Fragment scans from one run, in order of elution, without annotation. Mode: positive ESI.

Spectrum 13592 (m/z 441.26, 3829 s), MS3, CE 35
<mz_array>199.0707 213.1226 215.1441 227.0986 228.9207 253.2372 281.2634 297.1508 308.3467 325.6165 326.2320 328.2119 342.1587 369.4217 395.1706 396.4117 413.3260 423.3908</mz_array>
<intensity_array>54 4 4 100 10 9 23 15 13 8 35 62 52 4 21 9 64 4</intensity_array>

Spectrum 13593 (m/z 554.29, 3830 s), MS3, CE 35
<mz_array>227.1147 324.1345 328.1509 340.4047 342.0950 395.1113 396.2310 423.1411 437.1864 439.1534 440.3312 441.2776 455.1680 467.3759 508.0922 509.3363 526.3333 536.3358</mz_array>
<intensity_array>8 7 33 13 23 27 6 52 14 9 5 31 100 6 50 28 42 95</intensity_array>

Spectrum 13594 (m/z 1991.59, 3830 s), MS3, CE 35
<mz_array>1836.2634 1863.1934 1866.0994 1938.5984 1967.4939 1968.7209 1971.5569 1974.7217 1980.8889 1982.8284 1986.1282</mz_array>
<intensity_array>4 8 5 16 6 7 100 6 12 76 11</intensity_array>

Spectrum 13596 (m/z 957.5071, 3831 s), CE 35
<mz_array>323.1450 339.1131 513.2800 674.1197 684.4880 714.5161 741.3767 747.5410 753.7506 766.5211 792.4105 795.4025 810.3528 825.5389 829.7173 844.4976 897.2809 899.7900 907.9560 912.7516 921.8549 927.2908 938.6312 939.7864</mz_array>
<intensity_array>14 21 14 23 6 25 23 15 4 14 10 29 9 38 12 12 13 27 21 11 9 20 8 100</intensity_array>

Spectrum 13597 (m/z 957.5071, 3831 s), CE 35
<mz_array>275.0991 378.2099 454.4902 457.4357 486.4205 525.9477 560.3729 614.9669 644.3754 677.5870 679.3747 718.5871 730.3389 767.1710 792.6539 827.5241 836.7783 839.4493 844.4075 847.5795 854.2725 858.1843 860.6102 861.6315 879.2247 892.5833 897.9305 903.0062 914.9762 917.5441 919.4378 922.7919 925.2988 939.6177 940.4644 941.2993</mz_array>
<intensity_array>11 24 11 19 10 24 10 18 18 12 15 12 12 36 13 9 23 35 12 13 11 39 37 15 18 12 14 24 28 12 9 17 89 100 62 23</intensity_array>

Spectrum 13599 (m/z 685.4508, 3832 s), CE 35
<mz_array>227.0613 229.0869 281.2398 326.2382 328.1213 342.1122 360.2755 395.2265 396.2733 423.1740 424.1663 441.2946 442.3732 455.1956 459.2566 508.1767 509.2539 526.4145 536.2834 537.2906 554.2914 555.4548 568.2878 572.4103 649.3814 667.4269 668.5319</mz_array>
<intensity_array>10 5 4 6 9 10 5 18 6 24 4 100 26 14 9 20 10 9 23 6 43 13 4 5 7 27 11</intensity_array>

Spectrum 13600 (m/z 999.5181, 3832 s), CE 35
<mz_array>407.4135 431.2389 437.2563 526.4744 539.2068 541.2424 629.6846 662.0372 701.3364 755.8337 796.4656 824.5668 840.7667 850.6414 861.2990 885.6965 926.9011 927.9603 978.6288 990.6836</mz_array>
<intensity_array>90 31 22 51 61 30 35 30 28 28 21 26 45 13 41 25 22 19 57 100</intensity_array>

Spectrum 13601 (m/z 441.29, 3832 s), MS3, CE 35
<mz_array>199.0299 227.0783 228.9567 253.1445 281.1447 297.2134 326.1436 328.1876 342.0339 352.1544 356.1896 369.2788 395.3146 413.3148 423.2112</mz_array>
<intensity_array>29 100 8 6 21 10 30 47 46 5 8 4 17 50 6</intensity_array>

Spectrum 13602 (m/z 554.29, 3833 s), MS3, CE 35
<mz_array>226.9437 295.1859 326.1912 328.2561 340.1188 342.1282 395.0974 396.1585 411.3477 413.3311 423.2101 427.3788 437.0461 437.6781 439.2738 441.1998 455.2007 491.3540 508.2000 509.3600 526.4112 536.3378</mz_array>
<intensity_array>9 5 5 47 23 17 21 10 5 10 59 5 18 5 8 41 98 6 43 41 63 100</intensity_array>

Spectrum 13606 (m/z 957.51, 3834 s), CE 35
<mz_array>416.2713 526.2574 599.5567 616.5920 742.7178 769.4379 794.4844 831.4722 844.8607 925.5866 929.2166</mz_array>
<intensity_array>25 8 5 5 22 21 22 23 5 14 100</intensity_array>

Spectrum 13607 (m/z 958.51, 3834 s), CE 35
<mz_array>327.9670 494.6009 517.1130 544.0464 615.4321 670.4689 693.1249 696.3479 717.3708 764.2495 775.6403 796.1491 826.8707 844.8173 858.3497 861.3541 881.9528 892.7786 894.7307 920.6299 940.7480</mz_array>
<intensity_array>21 18 26 36 24 39 48 59 20 38 46 47 55 45 26 87 100 26 28 46 59</intensity_array>

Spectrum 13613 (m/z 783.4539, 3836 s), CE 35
<mz_array>326.0696 450.8300 503.0178 550.5164 556.5594 580.5146 589.3559 590.7597 608.8575 617.4473 653.6992 660.5247 670.6194 708.5988 712.5704 717.8809 733.5322 754.6888 756.5308 764.6771 765.3322</mz_array>
<intensity_array>38 20 100 40 30 12 19 16 55 41 25 50 57 19 13 27 55 25 25 22 23</intensity_array>

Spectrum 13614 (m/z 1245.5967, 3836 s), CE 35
<mz_array>699.5384 756.5557 777.4748 787.6212 808.3659 838.6282 853.8196 904.7340 920.5153 924.7504 936.9175 963.7455 1000.3424 1015.2343 1019.3715 1040.8180 1043.0859 1081.5579 1089.7134 1100.9885 1112.3118 1114.0337 1114.9220 1136.1519 1197.3656 1216.8925 1228.4253</mz_array>
<intensity_array>32 15 46 14 8 45 14 25 15 9 14 9 11 5 15 40 18 12 26 19 75 40 20 9 51 100 31</intensity_array>

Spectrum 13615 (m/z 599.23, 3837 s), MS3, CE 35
<mz_array>351.2587 363.4227 404.9014 423.1168 423.7421 441.2015 581.7080</mz_array>
<intensity_array>27 27 73 68 30 50 100</intensity_array>

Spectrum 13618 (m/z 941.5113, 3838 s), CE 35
<mz_array>410.0836 534.2186 537.2434 624.7745 739.1156 793.8168 825.8577 884.6187 922.7669 923.6251</mz_array>
<intensity_array>27 17 63 12 30 58 32 33 100 40</intensity_array>

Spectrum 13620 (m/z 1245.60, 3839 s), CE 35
<mz_array>432.3045 463.7352 627.0760 633.5724 721.5923 745.5968 769.5544 775.7418 876.3545 968.9043 994.9336 1000.2804 1000.8842 1002.1749 1058.0483 1060.0010 1067.3442 1077.2921 1087.6971 1094.3239 1113.5415 1127.8767 1202.1216 1223.7203 1226.7456 1230.7745</mz_array>
<intensity_array>24 10 38 10 21 6 14 8 39 12 31 19 19 15 25 29 13 36 18 51 12 25 14 100 32 29</intensity_array>

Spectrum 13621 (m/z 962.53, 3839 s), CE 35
<mz_array>424.7555 442.2577 580.6444 617.2449 712.1839 732.4859 734.3569 751.5038 795.9841 807.6811 815.5729 858.5662 866.5356</mz_array>
<intensity_array>20 14 18 15 16 14 25 100 31 27 36 54 87</intensity_array>

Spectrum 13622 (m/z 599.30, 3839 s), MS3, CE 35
<mz_array>217.1002 281.4215 351.2521 365.1958 379.2383 405.4620 419.3587 423.3690 441.3732 563.4795 581.4100</mz_array>
<intensity_array>7 5 7 5 6 12 4 54 34 6 100</intensity_array>

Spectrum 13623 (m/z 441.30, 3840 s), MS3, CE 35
<mz_array>219.2800 233.2061 241.0106 273.2370 329.2356 365.4024 383.4842 405.3612 423.4861</mz_array>
<intensity_array>4 8 5 5 5 8 5 7 100</intensity_array>

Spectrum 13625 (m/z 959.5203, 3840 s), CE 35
<mz_array>405.4468 423.3896 424.3636 441.3098 442.2978 581.3835 582.4617 599.2977 600.3167 617.0723 618.1370 635.0428 797.1619 798.2596</mz_array>
<intensity_array>5 33 11 48 17 18 7 100 45 50 15 13 33 17</intensity_array>

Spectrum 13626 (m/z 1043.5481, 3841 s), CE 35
<mz_array>335.1706 338.2392 363.3298 492.3839 515.2189 521.0951 582.3370 634.4762 650.5520 661.2885 668.4802 736.5552 781.4167 802.7926 827.0852 878.5377 911.8204 965.4906 984.7225 1025.6919</mz_array>
<intensity_array>21 5 21 7 7 4 18 19 8 6 52 22 100 6 27 27 5 18 9 12</intensity_array>

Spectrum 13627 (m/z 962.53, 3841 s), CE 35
<mz_array>299.2068 351.4226 423.2429 441.0797 478.4948 568.8267 584.9537 600.2939 601.3735 602.1788 602.8895 617.2827 619.3276 682.4500 692.2521 785.6205 800.5789 898.4828 944.8244</mz_array>
<intensity_array>17 22 18 48 24 100 27 47 40 87 53 17 89 85 23 18 20 23 16</intensity_array>

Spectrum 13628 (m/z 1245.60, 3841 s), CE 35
<mz_array>455.1531 456.2946 470.4960 540.1176 668.6593 845.4603 925.9602 934.0001 970.3771 1015.7976 1028.1719 1097.5061 1113.5095 1126.5625 1130.7328 1170.2399</mz_array>
<intensity_array>27 13 86 39 100 10 27 35 51 31 96 21 26 13 13 32</intensity_array>

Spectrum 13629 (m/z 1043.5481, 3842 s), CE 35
<mz_array>581.6084 620.6986 670.3631 745.3044 750.6147 766.4188 816.5032 879.6669 913.0775 913.9899 961.8132 979.9651 983.6099 989.9185 1009.9377 1027.2587</mz_array>
<intensity_array>11 25 48 8 6 8 38 74 22 16 31 52 100 79 9 25</intensity_array>

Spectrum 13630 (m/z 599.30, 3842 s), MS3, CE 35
<mz_array>215.2594 217.2857 229.1128 281.3205 295.2968 351.0828 365.2594 379.2942 383.5038 405.4053 419.3452 421.2247 423.4854 441.3469 581.4586</mz_array>
<intensity_array>5 5 5 4 4 7 16 6 6 26 4 4 64 43 100</intensity_array>

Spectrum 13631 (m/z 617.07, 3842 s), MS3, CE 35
<mz_array>304.5881 405.3359 441.4562 599.5629</mz_array>
<intensity_array>70 88 47 100</intensity_array>

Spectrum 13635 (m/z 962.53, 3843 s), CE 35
<mz_array>342.1356 365.2936 366.4364 582.5565 601.3642 602.2748 620.4838 908.3972</mz_array>
<intensity_array>42 100 26 87 32 29 37 53</intensity_array>

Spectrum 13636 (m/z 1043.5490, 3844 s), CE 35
<mz_array>487.3553 570.1490 571.5768 584.1737 640.1686 668.3364 717.3330 720.6195 736.6516 737.8171 753.5035 781.4402 790.2247 817.6929 912.5151 930.1345 1024.2698 1025.5684</mz_array>
<intensity_array>6 10 28 8 14 100 17 18 14 14 16 56 8 33 21 34 6 5</intensity_array>

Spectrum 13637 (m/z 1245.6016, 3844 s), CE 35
<mz_array>396.3204 435.1750 604.5581 611.3866 752.6472 783.9545 789.5605 791.3892 839.8131 852.4031 863.4341 871.1090 872.3663 893.7084 946.4056 955.4054 957.1906 983.4093 985.5758 995.8766 1014.3394 1015.6875 1037.5348 1080.8447 1132.4482 1145.5979 1171.4127 1172.5206 1201.2339 1204.0459 1227.9092</mz_array>
<intensity_array>10 13 11 13 13 29 17 7 53 20 29 70 14 22 24 100 52 16 63 16 11 16 10 10 13 23 7 13 44 20 15</intensity_array>

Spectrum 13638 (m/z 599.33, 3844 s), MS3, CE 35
<mz_array>247.2054 351.2731 379.2413 405.3063 423.3995 441.3367 581.4844</mz_array>
<intensity_array>8 9 8 30 72 40 100</intensity_array>

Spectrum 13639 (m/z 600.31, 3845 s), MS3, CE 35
<mz_array>215.3105 229.2637 231.1639 247.2264 275.2958 351.2944 352.1777 365.2083 366.2086 379.3063 405.3653 406.3862 419.2837 421.4040 423.4144 424.4811 441.3353 442.3353 564.4551 581.4151 582.4567</mz_array>
<intensity_array>5 6 5 8 5 12 7 9 5 5 21 16 6 7 69 47 46 23 6 92 100</intensity_array>

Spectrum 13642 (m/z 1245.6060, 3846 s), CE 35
<mz_array>490.1449 568.2966 729.2445 882.0261 884.1178 1130.9935 1132.7466 1187.7078 1191.6272 1203.0132 1215.2357 1229.3661</mz_array>
<intensity_array>17 75 17 41 39 100 38 26 29 64 55 23</intensity_array>

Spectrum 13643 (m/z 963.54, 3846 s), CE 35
<mz_array>376.0652 390.1492 426.2368 427.1373 431.2579 477.0609 505.3033 507.2557 523.2617 541.4707 667.5245 703.6269 731.2162 751.5085 755.4898 789.7054 790.5720 814.9266 818.1234 822.8674 825.1943 919.0836 931.1506 945.5521</mz_array>
<intensity_array>23 16 35 19 9 16 28 14 76 17 68 22 32 20 37 100 22 24 29 33 34 38 24 18</intensity_array>

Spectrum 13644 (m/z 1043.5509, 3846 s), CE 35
<mz_array>337.8463 542.3544 623.3595 640.6772 668.4435 672.5035 687.6832 719.4899 736.4459 743.6680 753.9965 761.0608 778.1230 781.5510 799.1759 811.9883 816.6847 821.1554 860.7159 863.9690 878.4921 897.4767 898.4358 912.5156 928.3322 939.5248 979.4810 990.1843 997.0708 1000.9032 1015.9115 1017.0017 1025.5657</mz_array>
<intensity_array>13 10 27 16 9 7 16 8 11 7 30 16 17 100 10 7 13 5 5 7 6 8 12 31 9 11 10 23 5 56 22 12 20</intensity_array>

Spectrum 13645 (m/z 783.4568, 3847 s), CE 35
<mz_array>335.3961 533.1286 564.5441 654.6787 765.2108</mz_array>
<intensity_array>63 14 37 63 100</intensity_array>

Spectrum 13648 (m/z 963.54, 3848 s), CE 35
<mz_array>423.2909 425.4644 445.3919 523.1863 599.7188 600.3646 601.3804 602.4108 637.3644 718.5748 801.0462 825.4550 833.3482 860.6099 908.4288 926.9561 931.7672 932.5768 944.9380</mz_array>
<intensity_array>17 11 28 10 27 60 9 59 20 75 36 24 49 100 37 22 19 7 12</intensity_array>

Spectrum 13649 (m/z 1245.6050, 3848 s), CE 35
<mz_array>391.4358 596.3652 628.1984 724.3226 741.6237 834.7564 847.5801 914.9810 966.2600 982.2966 1012.5841 1068.0640 1114.2452 1218.4056</mz_array>
<intensity_array>54 31 23 68 38 54 100 54 18 50 19 14 35 62</intensity_array>

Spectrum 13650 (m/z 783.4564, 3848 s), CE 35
<mz_array>280.0846 301.1824 601.9500 621.0964 667.3012 669.8619</mz_array>
<intensity_array>30 58 45 67 100 46</intensity_array>

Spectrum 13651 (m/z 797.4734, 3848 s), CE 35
<mz_array>360.3972 423.2407 441.2955 581.5489 599.3433 616.7855 749.7757 756.0180 772.8857 779.3501</mz_array>
<intensity_array>5 51 54 19 100 6 5 7 7 5</intensity_array>

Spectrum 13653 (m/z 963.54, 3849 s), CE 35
<mz_array>330.9716 386.7474 443.1652 444.4650 507.1857 594.1943 601.6220 602.3811 627.0154 649.6082 742.1535 759.4416 789.7707 822.4586 945.7958</mz_array>
<intensity_array>38 79 54 11 82 16 52 13 100 29 18 42 30 11 36</intensity_array>

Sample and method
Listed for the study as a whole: food metagenome, blank sample
Acquired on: LTQ-FT (Thermo Fisher Scientific)
This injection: organism: food metagenome; food: Natto
Data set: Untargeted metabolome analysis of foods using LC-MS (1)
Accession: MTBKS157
